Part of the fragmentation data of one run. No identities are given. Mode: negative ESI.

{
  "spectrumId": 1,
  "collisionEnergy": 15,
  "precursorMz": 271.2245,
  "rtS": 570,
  "Mz": [101.9252, 116.9287, 134.0368, 146.0343, 149.0584, 159.8893, 168.0446, 187.0734, 225.9667, 228.8912, 254.8673, 255.0228],
  "intensity": [85, 42, 31, 38, 81, 33, 100, 29, 31, 42, 48, 31]
}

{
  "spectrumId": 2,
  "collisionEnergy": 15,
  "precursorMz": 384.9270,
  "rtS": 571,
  "Mz": [83.0490, 112.9849, 114.9318, 115.9220, 136.8933, 138.9086, 142.9062, 149.8969, 150.9143, 160.0065, 169.0617, 183.0145, 199.8480, 200.2214, 206.8963, 243.8833, 254.9270, 289.1022, 302.8058, 339.1889, 367.1418, 378.3219],
  "intensity": [23, 100, 23, 16, 24, 32, 15, 15, 25, 24, 19, 40, 30, 18, 18, 37, 19, 17, 33, 34, 23, 17]
}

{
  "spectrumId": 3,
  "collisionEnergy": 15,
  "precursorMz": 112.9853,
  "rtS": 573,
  "Mz": [78.1256, 95.6015, 97.9307, 99.9255],
  "intensity": [18, 21, 19, 100]
}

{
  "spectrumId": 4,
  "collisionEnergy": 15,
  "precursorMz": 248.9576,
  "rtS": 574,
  "Mz": [81.0450, 116.9274, 134.0635, 141.9007, 159.8902, 163.0727, 178.8546, 199.0877, 199.1463, 209.0688, 220.0982, 233.8373],
  "intensity": [35, 49, 61, 47, 92, 43, 35, 53, 35, 100, 31, 27]
}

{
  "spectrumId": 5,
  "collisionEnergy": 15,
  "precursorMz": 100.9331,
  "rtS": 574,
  "Mz": [91.8964],
  "intensity": [100]
}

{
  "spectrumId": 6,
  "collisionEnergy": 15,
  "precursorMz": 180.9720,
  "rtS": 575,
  "Mz": [116.9254],
  "intensity": [100]
}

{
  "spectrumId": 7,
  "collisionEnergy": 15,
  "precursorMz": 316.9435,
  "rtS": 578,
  "Mz": [112.9856, 116.9229, 116.9283, 163.9011, 199.8446, 199.8493],
  "intensity": [42, 67, 76, 100, 32, 57]
}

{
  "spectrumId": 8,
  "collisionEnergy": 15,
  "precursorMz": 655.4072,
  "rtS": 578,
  "Mz": [102.9577, 112.9858, 201.0015, 218.9496, 225.1093, 232.8301, 239.8327, 248.9568, 277.1721, 278.1791, 284.9537, 306.7755, 316.1101, 316.9408, 317.9403, 339.1893, 351.1616, 365.6927, 370.9505, 375.8020, 393.8766, 536.9583],
  "intensity": [82, 66, 41, 49, 100, 37, 34, 65, 35, 63, 70, 35, 35, 52, 34, 58, 44, 44, 41, 48, 52, 46]
}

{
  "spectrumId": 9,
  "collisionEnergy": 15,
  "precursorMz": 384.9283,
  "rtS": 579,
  "Mz": [99.9237, 112.9843, 113.9443, 115.0395, 116.9315, 136.9088, 138.9036, 138.9083, 139.1118, 146.9391, 149.0361, 152.9636, 170.0426, 174.8612, 180.8966, 199.8483, 206.8926, 274.7809, 316.7751, 327.2817, 330.1115, 339.1893],
  "intensity": [17, 87, 31, 30, 17, 76, 21, 100, 17, 41, 16, 36, 43, 19, 16, 63, 23, 22, 22, 40, 17, 26]
}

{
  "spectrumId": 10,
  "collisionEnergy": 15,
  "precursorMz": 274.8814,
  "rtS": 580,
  "Mz": [59.9733, 115.9210, 116.9277, 122.0365, 170.0995, 178.9013, 187.9788, 201.8467, 224.1362, 234.0693],
  "intensity": [31, 44, 54, 36, 66, 100, 46, 64, 36, 78]
}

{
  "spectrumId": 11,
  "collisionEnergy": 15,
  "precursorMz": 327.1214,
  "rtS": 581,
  "Mz": [84.9371, 99.9254, 100.9344, 102.9339, 116.9280, 117.0653, 117.9276, 118.9268, 197.1895, 229.1115, 239.9896, 251.9031, 265.1212, 266.1254, 268.3168, 283.1326, 287.1396, 299.2559, 300.2577, 310.1158, 315.3146, 327.1221],
  "intensity": [8, 28, 20, 6, 100, 5, 19, 5, 14, 5, 5, 6, 14, 8, 8, 20, 5, 14, 12, 6, 5, 50]
}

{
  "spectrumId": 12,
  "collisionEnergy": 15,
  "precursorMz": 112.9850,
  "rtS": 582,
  "Mz": [99.9256, 100.0206],
  "intensity": [100, 23]
}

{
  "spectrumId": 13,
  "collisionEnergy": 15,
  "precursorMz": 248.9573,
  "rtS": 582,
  "Mz": [99.9267, 112.9848, 113.9887, 159.8900, 228.1273],
  "intensity": [100, 58, 46, 25, 36]
}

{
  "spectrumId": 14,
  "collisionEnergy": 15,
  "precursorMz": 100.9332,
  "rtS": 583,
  "Mz": [99.9226, 100.9344],
  "intensity": [100, 74]
}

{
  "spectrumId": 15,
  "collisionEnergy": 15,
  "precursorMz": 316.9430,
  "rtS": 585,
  "Mz": [99.9220, 112.9844, 116.9291, 117.0538, 135.8919, 138.9097, 156.9220, 159.8909, 166.1003, 183.8533, 220.0638, 229.0866, 230.0930, 232.9869, 252.0810, 302.0779],
  "intensity": [18, 28, 100, 18, 18, 67, 23, 25, 31, 37, 41, 24, 33, 31, 23, 27]
}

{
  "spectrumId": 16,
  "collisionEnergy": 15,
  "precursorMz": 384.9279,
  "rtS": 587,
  "Mz": [112.9866, 113.9881, 136.9070, 139.0371, 166.9944, 204.9035, 240.0114, 269.0692, 279.0909, 279.2672, 293.9274, 308.7879, 316.8728, 337.2473, 340.1642],
  "intensity": [96, 14, 19, 21, 30, 12, 12, 10, 14, 14, 14, 19, 100, 10, 11]
}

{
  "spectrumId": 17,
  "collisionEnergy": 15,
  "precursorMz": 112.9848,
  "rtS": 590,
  "Mz": [97.9311, 99.1147, 99.9252, 109.8514],
  "intensity": [28, 16, 100, 21]
}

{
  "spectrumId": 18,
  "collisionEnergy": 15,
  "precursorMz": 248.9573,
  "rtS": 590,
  "Mz": [106.0446, 112.9840, 125.0216, 158.0073, 206.0442, 230.8313],
  "intensity": [35, 43, 36, 36, 62, 100]
}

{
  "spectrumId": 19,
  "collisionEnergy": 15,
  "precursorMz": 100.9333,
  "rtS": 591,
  "Mz": [99.9243, 99.9284, 100.9233, 100.9332],
  "intensity": [43, 100, 63, 91]
}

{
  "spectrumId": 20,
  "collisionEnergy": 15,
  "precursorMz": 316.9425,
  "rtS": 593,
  "Mz": [100.9251, 114.9338, 116.9193, 116.9290, 133.0633, 138.9098, 182.0452, 199.8483, 236.0765, 241.8522, 245.0073, 248.9721, 275.9110, 288.1248],
  "intensity": [33, 31, 69, 29, 37, 33, 100, 31, 47, 45, 51, 65, 53, 29]
}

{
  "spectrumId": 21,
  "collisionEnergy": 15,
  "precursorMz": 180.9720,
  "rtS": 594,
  "Mz": [115.9222, 138.0168, 159.0479],
  "intensity": [56, 100, 70]
}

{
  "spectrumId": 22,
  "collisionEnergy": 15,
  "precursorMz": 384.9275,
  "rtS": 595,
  "Mz": [102.9485, 112.9847, 118.9267, 136.9109, 138.9092, 174.0295, 185.0069, 185.0130, 197.8527, 200.8469, 206.8929, 241.2073, 254.2570, 275.2352, 290.2604, 313.0822],
  "intensity": [17, 100, 56, 32, 20, 17, 22, 12, 51, 22, 64, 22, 27, 21, 15, 31]
}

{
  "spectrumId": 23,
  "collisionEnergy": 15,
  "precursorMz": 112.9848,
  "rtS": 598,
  "Mz": [64.3388, 99.9260, 100.1218, 100.1364],
  "intensity": [14, 100, 13, 9]
}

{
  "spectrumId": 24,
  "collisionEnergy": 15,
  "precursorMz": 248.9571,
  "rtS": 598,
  "Mz": [99.2779, 113.6477, 142.1737, 160.8952, 198.5031, 244.4052],
  "intensity": [71, 52, 52, 48, 45, 100]
}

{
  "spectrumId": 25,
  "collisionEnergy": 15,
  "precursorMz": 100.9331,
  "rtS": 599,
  "Mz": [83.9309],
  "intensity": [100]
}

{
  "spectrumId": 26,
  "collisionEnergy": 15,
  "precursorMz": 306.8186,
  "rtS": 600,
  "Mz": [93.0325, 96.9577, 99.9260, 115.9179, 116.0262, 116.9207, 129.9507, 153.0133, 154.8846, 169.9999, 199.1673, 200.1682, 204.8685, 219.0960, 238.8293, 239.8328, 240.0669, 249.1093, 265.0865, 266.2617],
  "intensity": [83, 51, 43, 42, 89, 49, 32, 43, 32, 100, 45, 55, 60, 36, 91, 32, 57, 40, 70, 57]
}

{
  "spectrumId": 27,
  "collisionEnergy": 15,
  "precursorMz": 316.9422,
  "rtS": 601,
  "Mz": [102.9491, 112.9874, 116.9295, 122.1362, 124.0753, 135.0220, 179.8526, 199.8511],
  "intensity": [43, 90, 88, 26, 43, 33, 48, 100]
}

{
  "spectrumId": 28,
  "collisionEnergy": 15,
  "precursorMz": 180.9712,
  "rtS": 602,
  "Mz": [89.2434],
  "intensity": [100]
}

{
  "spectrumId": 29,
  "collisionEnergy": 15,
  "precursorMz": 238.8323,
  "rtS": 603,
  "Mz": [97.1256, 114.9332, 115.9156, 115.9222, 123.0312, 138.0913, 148.9034, 150.9127, 176.0325, 180.0695, 238.8357],
  "intensity": [43, 50, 28, 100, 63, 57, 35, 26, 83, 44, 80]
}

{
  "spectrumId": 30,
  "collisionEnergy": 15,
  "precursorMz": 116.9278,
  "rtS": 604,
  "Mz": [67.8877, 92.0265, 94.1321, 99.9240, 99.9327, 101.9262, 102.9639, 105.0052, 116.9251],
  "intensity": [23, 59, 55, 100, 34, 25, 19, 21, 85]
}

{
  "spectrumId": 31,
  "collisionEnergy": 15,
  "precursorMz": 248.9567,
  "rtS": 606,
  "Mz": [80.0265, 116.9239, 137.0361, 142.1748, 167.1088, 183.1019, 191.7933],
  "intensity": [31, 21, 34, 100, 16, 20, 18]
}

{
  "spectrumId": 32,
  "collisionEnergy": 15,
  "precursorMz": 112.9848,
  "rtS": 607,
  "Mz": [99.9241],
  "intensity": [100]
}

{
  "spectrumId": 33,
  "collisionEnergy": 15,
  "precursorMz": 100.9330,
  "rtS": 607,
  "Mz": [99.9264, 101.1246],
  "intensity": [67, 100]
}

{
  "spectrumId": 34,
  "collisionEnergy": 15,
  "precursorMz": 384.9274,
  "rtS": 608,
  "Mz": [112.9858, 113.9865, 116.9283, 148.0567, 151.0000, 155.0728, 167.0367, 199.8483, 256.1714, 318.7926, 328.8966, 339.1909, 340.2012],
  "intensity": [100, 21, 61, 14, 11, 39, 13, 11, 16, 13, 18, 13, 18]
}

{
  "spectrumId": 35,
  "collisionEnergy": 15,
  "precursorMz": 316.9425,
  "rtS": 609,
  "Mz": [100.9339, 112.9864, 114.9361, 147.0343, 157.0275, 164.9581, 217.9977, 252.8115, 260.0147],
  "intensity": [28, 100, 52, 33, 29, 36, 20, 22, 30]
}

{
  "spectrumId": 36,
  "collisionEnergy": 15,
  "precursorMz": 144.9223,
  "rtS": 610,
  "Mz": [99.9277],
  "intensity": [100]
}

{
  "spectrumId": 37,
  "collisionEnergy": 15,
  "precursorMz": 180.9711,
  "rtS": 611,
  "Mz": [80.9277, 116.9268],
  "intensity": [34, 100]
}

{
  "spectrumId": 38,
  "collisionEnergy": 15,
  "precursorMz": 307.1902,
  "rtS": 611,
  "Mz": [79.9582, 96.9615, 101.0621, 114.9307, 115.9187, 116.9202, 146.9230, 149.1317, 153.0312, 191.8353, 193.0006, 199.1684, 238.8284, 240.8366, 244.1340, 307.1912],
  "intensity": [12, 21, 16, 18, 31, 22, 16, 8, 8, 9, 15, 17, 9, 23, 8, 100]
}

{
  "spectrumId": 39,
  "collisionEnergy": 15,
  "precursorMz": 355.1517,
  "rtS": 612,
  "Mz": [83.9299, 84.9384, 99.9252, 100.9330, 116.9278, 117.9277, 118.9234, 118.9285, 135.0316, 214.9961, 225.2184, 226.2237, 269.2068, 293.1519, 294.1559, 309.1519, 311.1626, 312.1629, 313.1645, 337.1423, 338.1429, 355.1516],
  "intensity": [2, 5, 19, 16, 100, 11, 1, 6, 1, 1, 8, 1, 1, 7, 2, 2, 22, 6, 2, 6, 6, 89]
}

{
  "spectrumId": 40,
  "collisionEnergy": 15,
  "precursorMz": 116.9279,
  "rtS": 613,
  "Mz": [53.4336, 83.9305, 93.8207, 99.9252, 116.9262],
  "intensity": [10, 26, 7, 100, 46]
}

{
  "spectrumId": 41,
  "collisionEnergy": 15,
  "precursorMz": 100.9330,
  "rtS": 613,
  "Mz": [67.0778],
  "intensity": [100]
}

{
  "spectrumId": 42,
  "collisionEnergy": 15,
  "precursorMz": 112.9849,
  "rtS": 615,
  "Mz": [69.3501, 81.7272, 99.9254],
  "intensity": [48, 45, 100]
}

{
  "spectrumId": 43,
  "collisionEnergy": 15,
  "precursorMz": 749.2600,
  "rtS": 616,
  "Mz": [102.9561, 112.9883, 146.9231, 204.9654, 274.8805, 292.8267, 323.2122, 342.8683, 383.0061, 397.1610, 408.1807, 410.0998, 466.7878, 468.8856, 514.8267, 583.0245, 599.5756, 637.9712, 666.4064, 692.5874, 738.5923, 741.6556],
  "intensity": [26, 28, 36, 34, 69, 43, 30, 28, 30, 62, 52, 38, 100, 77, 31, 59, 54, 49, 41, 51, 54, 48]
}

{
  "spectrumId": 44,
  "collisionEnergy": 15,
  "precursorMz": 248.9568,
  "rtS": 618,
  "Mz": [158.4769],
  "intensity": [100]
}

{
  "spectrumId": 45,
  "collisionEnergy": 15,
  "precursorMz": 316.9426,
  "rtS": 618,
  "Mz": [99.9238, 112.9847, 116.9287, 134.8948, 161.9674, 199.8483, 206.8938, 227.8777, 272.7874],
  "intensity": [25, 29, 100, 66, 27, 25, 66, 22, 55]
}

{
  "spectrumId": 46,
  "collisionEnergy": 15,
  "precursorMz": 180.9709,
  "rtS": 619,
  "Mz": [115.7240, 159.8885, 161.8881],
  "intensity": [100, 100, 94]
}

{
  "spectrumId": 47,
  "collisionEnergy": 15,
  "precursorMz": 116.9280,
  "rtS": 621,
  "Mz": [51.9416, 99.9259, 100.9245, 116.9257],
  "intensity": [16, 100, 41, 50]
}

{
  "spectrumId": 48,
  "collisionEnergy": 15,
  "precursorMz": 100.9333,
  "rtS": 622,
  "Mz": [83.9300, 100.9323],
  "intensity": [100, 64]
}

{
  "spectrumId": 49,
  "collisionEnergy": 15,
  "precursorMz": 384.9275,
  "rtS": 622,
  "Mz": [99.9244, 112.9830, 112.9871, 116.9280, 116.9314, 117.9318, 136.9134, 181.8565, 182.0537, 184.8551, 204.9891, 274.7863, 319.1848, 340.2003],
  "intensity": [44, 92, 100, 16, 52, 29, 27, 21, 22, 23, 25, 33, 44, 29]
}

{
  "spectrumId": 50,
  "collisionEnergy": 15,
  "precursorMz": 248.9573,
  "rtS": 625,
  "Mz": [54.0107, 75.0018, 89.0692, 103.9349, 135.9351, 156.8859, 159.8918, 169.0292, 189.0396, 214.1754, 220.0184],
  "intensity": [20, 41, 100, 23, 18, 32, 20, 46, 32, 20, 35]
}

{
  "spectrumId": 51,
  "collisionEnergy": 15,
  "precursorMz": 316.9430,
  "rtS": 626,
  "Mz": [71.0502, 112.9852, 116.9265, 199.8486, 208.8647, 230.8329, 272.7835],
  "intensity": [23, 100, 24, 28, 43, 30, 27]
}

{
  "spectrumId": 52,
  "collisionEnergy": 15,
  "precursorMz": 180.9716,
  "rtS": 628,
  "Mz": [125.0138],
  "intensity": [100]
}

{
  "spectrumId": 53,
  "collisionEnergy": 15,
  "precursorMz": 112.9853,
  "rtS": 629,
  "Mz": [58.9533, 68.9393, 81.0153, 99.9267],
  "intensity": [27, 19, 28, 100]
}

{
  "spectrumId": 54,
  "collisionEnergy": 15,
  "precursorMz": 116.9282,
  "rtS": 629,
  "Mz": [99.9249, 100.1177, 116.9305],
  "intensity": [100, 49, 72]
}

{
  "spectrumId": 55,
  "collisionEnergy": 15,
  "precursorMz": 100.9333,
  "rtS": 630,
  "Mz": [99.9234, 100.9287],
  "intensity": [93, 100]
}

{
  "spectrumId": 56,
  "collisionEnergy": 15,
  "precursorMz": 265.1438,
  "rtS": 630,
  "Mz": [96.9600, 98.9568, 129.0340, 136.9827, 146.0476, 156.0540, 193.9573, 265.1446],
  "intensity": [100, 28, 8, 6, 7, 7, 8, 85]
}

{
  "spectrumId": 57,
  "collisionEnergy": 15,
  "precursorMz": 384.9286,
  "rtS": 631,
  "Mz": [112.9850, 114.9878, 116.9276, 181.9915, 185.0200, 216.8496, 274.8817, 278.1172, 294.3689, 307.9076, 316.7819, 339.1933, 341.0939],
  "intensity": [100, 28, 19, 34, 28, 18, 22, 34, 19, 21, 38, 20, 38]
}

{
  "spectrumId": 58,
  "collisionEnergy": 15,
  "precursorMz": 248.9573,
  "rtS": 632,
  "Mz": [78.0018, 81.9783, 87.8951, 112.9802, 112.9877, 115.9212, 122.1017, 138.1142, 147.0107, 149.0294, 160.0403, 169.1013, 180.1108, 181.0440, 182.9214, 184.8149, 192.9314, 194.0292, 206.8438, 232.8350, 233.8723, 244.7248],
  "intensity": [46, 76, 54, 50, 48, 29, 29, 24, 32, 31, 50, 27, 26, 24, 26, 63, 24, 74, 100, 29, 39, 24]
}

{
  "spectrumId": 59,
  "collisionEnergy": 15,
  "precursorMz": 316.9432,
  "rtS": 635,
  "Mz": [112.9550, 134.8950, 136.9123, 159.0173, 199.8499, 272.9477],
  "intensity": [57, 100, 40, 63, 83, 97]
}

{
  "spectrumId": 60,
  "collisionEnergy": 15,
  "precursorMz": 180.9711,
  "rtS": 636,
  "Mz": [119.0483],
  "intensity": [100]
}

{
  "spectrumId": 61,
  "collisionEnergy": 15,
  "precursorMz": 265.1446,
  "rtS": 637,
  "Mz": [69.0328, 73.9159, 80.9308, 95.9523, 96.8898, 96.9597, 97.1317, 98.9545, 99.9373, 111.8611, 112.0437, 164.0315, 188.1617, 191.1290, 193.9512, 205.9341, 207.8353, 217.0919, 241.2239, 251.1017, 265.1462],
  "intensity": [6, 3, 5, 7, 3, 48, 5, 6, 5, 9, 3, 4, 3, 18, 3, 7, 9, 7, 5, 7, 100]
}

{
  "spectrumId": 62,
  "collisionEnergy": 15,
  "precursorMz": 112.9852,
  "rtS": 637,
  "Mz": [99.9243, 99.9289],
  "intensity": [100, 45]
}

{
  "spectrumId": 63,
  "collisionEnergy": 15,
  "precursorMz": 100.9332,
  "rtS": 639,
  "Mz": [81.3099, 83.9319],
  "intensity": [17, 100]
}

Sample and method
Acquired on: Waters SYNAPT G2-S
